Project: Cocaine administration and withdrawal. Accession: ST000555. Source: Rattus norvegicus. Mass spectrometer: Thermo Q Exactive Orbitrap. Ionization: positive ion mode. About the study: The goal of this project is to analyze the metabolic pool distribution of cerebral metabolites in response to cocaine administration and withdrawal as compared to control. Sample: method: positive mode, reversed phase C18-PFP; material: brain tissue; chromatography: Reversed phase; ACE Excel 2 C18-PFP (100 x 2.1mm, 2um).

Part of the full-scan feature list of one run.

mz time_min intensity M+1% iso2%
867.9 0.63 6.2e4 72 -
844.8 0.63 6.1e4 - -
869.3 0.63 6.1e4 - -
643.3 0.63 6.0e4 - -
666.3 0.63 6.0e4 - -
911.4 0.63 6.0e4 80 -
668.6 0.63 5.9e4 - -
942.0 0.63 5.9e4 - -
656.8 0.63 5.9e4 - -
828.8 0.63 5.8e4 - -
624.8 0.63 5.8e4 - -
593.7 0.63 5.7e4 - -
601.1 0.63 5.7e4 - -
759.5 0.63 5.7e4 - -
639.0 0.63 5.6e4 - -
815.4 0.63 5.6e4 - -
218.1 0.63 5.6e4 - -
572.9 0.63 5.5e4 - -
816.1 0.63 5.4e4 - -
793.7 0.63 5.4e4 - -
444.8 0.63 5.4e4 - -
840.9 0.63 5.3e4 81 -
852.6 0.63 5.2e4 - -
968.4 0.63 5.2e4 - -
498.0 0.63 5.2e4 - -
611.8 0.63 5.1e4 - -
859.5 0.63 5.1e4 84 -
754.1 0.63 5.1e4 - -
727.7 0.63 5.1e4 71 -
973.2 0.63 5.0e4 - -
819.2 0.63 5.0e4 - -
961.9 0.63 4.9e4 97 -
628.9 0.63 4.9e4 - -
725.8 0.63 4.9e4 - -
529.9 0.63 4.9e4 - -
566.9 0.63 4.9e4 - -
610.8 0.63 4.9e4 - -
641.9 0.63 4.8e4 - -
570.0 0.63 4.8e4 - -
825.8 0.63 4.8e4 - -
886.4 0.63 4.8e4 - -
639.9 0.63 4.7e4 - -
935.8 0.63 4.7e4 - -
965.9 0.63 4.7e4 - -
880.3 0.63 4.7e4 - -
899.9 0.63 4.7e4 - -
560.0 0.63 4.6e4 - -
928.8 0.63 4.6e4 - -
618.8 0.63 4.5e4 - -
818.2 0.63 4.5e4 - -
602.2 0.63 4.5e4 - -
638.0 0.63 4.5e4 - -
364.7 0.63 4.4e4 - -
595.8 0.63 4.4e4 - -
576.5 0.63 4.3e4 - -
803.5 0.63 4.3e4 - -
661.0 0.63 4.3e4 - -
902.6 0.63 4.3e4 - -
471.8 0.63 4.2e4 - -
723.1 0.63 4.2e4 - -
838.0 0.63 4.2e4 - -
909.9 0.63 4.2e4 - -
691.1 0.63 4.1e4 - -
747.0 0.63 4.1e4 - -
652.2 0.63 3.8e4 - -
772.4 0.63 3.8e4 - -
568.7 0.63 3.8e4 - -
729.4 0.63 3.7e4 - -
965.3 0.63 3.7e4 - -
606.6 0.63 3.6e4 - -
976.8 0.63 3.5e4 - -
897.0 0.63 3.5e4 - -
499.0 0.63 3.4e4 - -
525.9 0.63 3.4e4 - -
833.5 0.63 3.4e4 - -
196.2 0.63 3.3e4 - -
470.0 0.63 3.3e4 - -
699.6 0.63 3.3e4 - -
951.9 0.63 3.2e4 - -
461.7 0.63 3.1e4 - -
532.7 0.63 3.1e4 - -
519.0 0.63 3.1e4 - -
484.0 0.63 3.1e4 - -
577.6 0.63 3.1e4 - -
464.7 0.63 3.0e4 - -
227.1 0.63 1.2e5 - -
846.2 0.63 1.0e5 - -
888.0 0.63 1.0e5 45 -
343.8 0.63 9.0e4 - -
945.5 0.63 8.9e4 65 -
736.3 0.63 8.7e4 52 -
767.0 0.63 8.6e4 - -
870.7 0.63 8.4e4 59 -
974.4 0.63 8.1e4 - -
929.7 0.63 8.0e4 - -
785.4 0.63 7.8e4 46 -
316.0 0.63 7.7e4 - -
787.5 0.63 7.6e4 - -
915.8 0.63 7.1e4 - -
627.7 0.63 7.0e4 - -
749.2 0.63 7.0e4 - -
969.5 0.63 6.9e4 86 -
978.9 0.63 6.8e4 66 -
892.9 0.63 6.7e4 - -
947.2 0.63 6.5e4 - -
949.8 0.63 6.4e4 - -
952.6 0.63 6.4e4 75 -
943.4 0.63 6.4e4 - -
752.1 0.63 6.4e4 70 -
825.1 0.63 6.3e4 - -
925.0 0.63 6.3e4 - -
853.4 0.63 6.3e4 75 -
932.5 0.63 6.2e4 - -
696.7 0.63 6.2e4 - -
742.2 0.63 6.1e4 76 -
701.8 0.63 6.1e4 - -
906.4 0.63 5.9e4 - -
983.9 0.63 5.9e4 - -
862.7 0.63 5.8e4 - -
808.9 0.63 5.7e4 - -
880.9 0.63 5.6e4 - -
585.8 0.63 5.4e4 - -
613.2 0.63 5.4e4 - -
659.1 0.63 5.4e4 65 -
858.8 0.63 5.3e4 - -
642.9 0.63 5.3e4 - -
963.7 0.63 5.2e4 - -
891.2 0.63 5.1e4 - -
856.2 0.63 5.1e4 - -
219.1 0.63 5.1e4 - -
857.6 0.63 4.9e4 - -
768.8 0.63 4.8e4 - -
722.0 0.63 4.8e4 - -
938.2 0.63 4.6e4 - -
625.7 0.63 4.6e4 64 -
955.7 0.63 4.6e4 49 -
762.3 0.63 4.5e4 - -
541.5 0.63 4.4e4 - -
583.8 0.63 4.4e4 - -
636.9 0.63 4.4e4 - -
990.5 0.63 4.3e4 - -
942.5 0.63 4.3e4 - -
678.2 0.63 4.3e4 - -
894.5 0.63 4.3e4 - -
917.3 0.63 4.3e4 - -
469.1 0.63 4.2e4 - -
824.2 0.63 4.2e4 - -
967.7 0.63 4.0e4 - -
560.9 0.63 3.9e4 - -
756.7 0.63 3.9e4 - -
834.4 0.63 3.9e4 - -
758.6 0.63 3.8e4 - -
613.9 0.63 3.7e4 - -
608.5 0.63 3.7e4 - -
827.7 0.63 3.7e4 - -
694.3 0.63 3.7e4 - -
586.7 0.63 3.6e4 - -
634.0 0.63 3.6e4 - -
318.1 0.64 1.4e5 - -
339.0 0.64 1.3e5 - -
337.3 0.64 1.2e5 - -
368.1 0.64 7.5e4 - -
267.0 0.64 7.2e4 - -
238.1 0.64 7.0e4 - -
800.7 0.64 6.8e4 63 -
928.4 0.64 6.3e4 - -
981.0 0.64 6.2e4 82 -
861.9 0.64 5.9e4 - -
774.3 0.64 5.7e4 - -
760.2 0.64 5.7e4 61 -
806.6 0.64 5.6e4 - -
908.1 0.64 5.5e4 - -
897.9 0.64 5.2e4 73 -
957.0 0.64 5.2e4 - -
679.5 0.64 5.2e4 - -
865.6 0.64 5.2e4 - -
710.9 0.64 5.1e4 - -
937.6 0.64 5.1e4 - -
301.7 0.64 4.9e4 - -
718.6 0.64 4.9e4 - -
664.1 0.64 4.9e4 - -
809.7 0.64 4.7e4 - -
669.7 0.64 4.7e4 - -
993.0 0.64 4.6e4 - -
918.9 0.64 4.4e4 - -
201.2 0.64 4.4e4 - -
735.6 0.64 4.1e4 - -
674.6 0.64 3.9e4 - -
960.9 0.64 3.7e4 - -
762.8 0.64 3.5e4 - -
635.0 0.64 3.3e4 - -
370.5 0.64 3.3e4 - -
896.3 0.64 3.2e4 - -
833.8 0.64 3.2e4 - -
813.0 0.64 3.1e4 - -
463.9 0.64 2.9e4 - -
231.0 0.65 9.1e4 - -
987.0 0.65 7.3e4 50 -
994.0 0.65 6.7e4 73 -
964.7 0.65 6.6e4 - -
